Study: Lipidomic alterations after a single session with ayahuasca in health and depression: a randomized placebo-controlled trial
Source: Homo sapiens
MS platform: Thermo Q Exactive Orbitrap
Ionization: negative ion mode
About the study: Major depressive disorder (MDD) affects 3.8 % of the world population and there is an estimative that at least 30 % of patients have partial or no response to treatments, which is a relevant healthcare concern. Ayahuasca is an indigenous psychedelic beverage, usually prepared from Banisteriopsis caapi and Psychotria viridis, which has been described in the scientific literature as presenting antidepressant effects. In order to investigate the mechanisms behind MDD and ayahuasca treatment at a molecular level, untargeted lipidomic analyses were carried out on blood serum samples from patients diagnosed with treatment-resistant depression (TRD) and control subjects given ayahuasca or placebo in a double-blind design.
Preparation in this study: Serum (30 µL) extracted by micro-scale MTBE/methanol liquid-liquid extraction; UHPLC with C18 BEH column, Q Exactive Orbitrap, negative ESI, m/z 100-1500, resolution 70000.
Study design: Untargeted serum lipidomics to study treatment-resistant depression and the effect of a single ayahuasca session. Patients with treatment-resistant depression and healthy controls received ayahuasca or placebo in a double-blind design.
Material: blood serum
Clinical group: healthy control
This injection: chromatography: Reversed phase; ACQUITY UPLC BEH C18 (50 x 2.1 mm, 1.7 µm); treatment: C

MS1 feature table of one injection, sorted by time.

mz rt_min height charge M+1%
136.0165 4.25 7.6e4 - -
507.3541 4.25 6.8e4 - -
358.9514 4.25 6.1e4 - -
240.9453 4.26 6.4e4 - -
141.0625 4.28 1.0e5 - -
217.0901 4.28 8.8e4 - -
389.1817 4.29 6.3e4 - -
225.1134 4.30 6.4e4 - -
230.0279 4.30 6.0e4 - -
216.9197 4.31 9.5e4 - -
299.1498 4.31 8.0e4 - -
378.9849 4.31 7.1e4 - -
618.2981 4.31 6.5e4 - -
294.9426 4.31 6.4e4 - -
352.9486 4.33 7.6e4 - -
217.0200 4.33 6.5e4 - -
157.0355 4.33 6.3e4 - -
221.8002 4.34 6.8e4 - -
355.0105 4.35 9.7e4 - -
248.0799 4.35 9.2e4 - -
227.1290 4.35 8.8e4 - -
313.2384 4.35 6.4e4 - -
286.9508 4.36 7.6e4 - -
293.9455 4.36 6.3e4 - -
331.2641 4.38 8.8e4 - -
141.0113 4.39 2.5e5 - -
127.8973 4.39 6.4e4 - -
377.2364 4.40 3.8e5 1 24
363.2517 4.40 3.4e5 1 23
229.1443 4.40 7.3e4 - -
352.8573 4.40 6.5e4 - -
418.9671 4.40 6.2e4 - -
371.1705 4.40 6.1e4 - -
327.2539 4.40 6.0e4 - -
439.2375 4.41 1.0e5 - -
127.9965 4.41 9.4e4 - -
173.0454 4.41 6.4e4 - -
331.1765 4.41 6.0e4 - -
343.1761 4.42 6.7e4 - -
206.9803 4.42 6.5e4 - -
127.0764 4.42 6.3e4 - -
175.0975 4.44 8.7e4 - -
320.9968 4.46 6.5e4 - -
141.0117 4.47 2.2e5 - -
356.9770 4.47 8.7e4 - -
345.1553 4.49 7.1e4 - -
116.0798 4.50 7.0e4 - -
303.1448 4.50 6.3e4 - -
343.0373 4.51 6.0e4 - -
227.0926 4.52 6.7e4 - -
171.0663 4.52 6.1e4 - -
125.9002 4.53 1.0e5 - -
301.0776 4.53 8.1e4 - -
229.0446 4.53 7.9e4 - -
157.0355 4.53 6.1e4 - -
285.1344 4.55 6.4e4 - -
216.9179 4.56 1.1e5 - -
131.0614 4.56 7.8e4 - -
472.9168 4.56 6.6e4 - -
169.0170 4.57 7.9e4 - -
142.9097 4.57 7.5e4 - -
406.9361 4.57 6.5e4 - -
334.9927 4.57 6.0e4 - -
141.0113 4.58 2.4e5 - -
212.9285 4.58 6.3e4 - -
333.1555 4.60 6.8e4 - -
183.1390 4.60 6.4e4 - -
240.9453 4.60 6.0e4 - -
534.8198 4.62 6.1e4 - -
146.9715 4.63 1.1e5 - -
512.8386 4.63 6.1e4 - -
182.9886 4.66 6.4e4 - -
225.1133 4.67 7.4e4 - -
375.1660 4.67 7.3e4 - -
167.0713 4.67 6.1e4 - -
301.1656 4.68 7.0e4 - -
253.1445 4.68 6.7e4 - -
300.2625 4.69 7.4e4 - -
375.2750 4.69 7.3e4 - -
550.8398 4.69 6.1e4 - -
216.9887 4.71 1.1e5 - -
544.2868 4.71 8.2e4 - -
113.0245 4.71 8.0e4 - -
217.0205 4.71 7.0e4 - -
285.2072 4.71 6.9e4 - -
301.1292 4.71 6.7e4 - -
141.0261 4.71 6.5e4 - -
213.1135 4.71 6.2e4 - -
140.9734 4.72 1.1e5 - -
255.1238 4.72 7.5e4 - -
445.2435 4.72 6.6e4 - -
451.8751 4.72 6.1e4 - -
225.1858 4.73 6.1e4 - -
230.0281 4.74 7.8e4 - -
123.0564 4.74 7.1e4 - -
157.9941 4.74 6.9e4 - -
816.5766 4.76 2.3e5 1 53
183.0046 4.76 8.5e4 - -
618.2981 4.76 8.2e4 - -
448.8458 4.76 6.5e4 - -
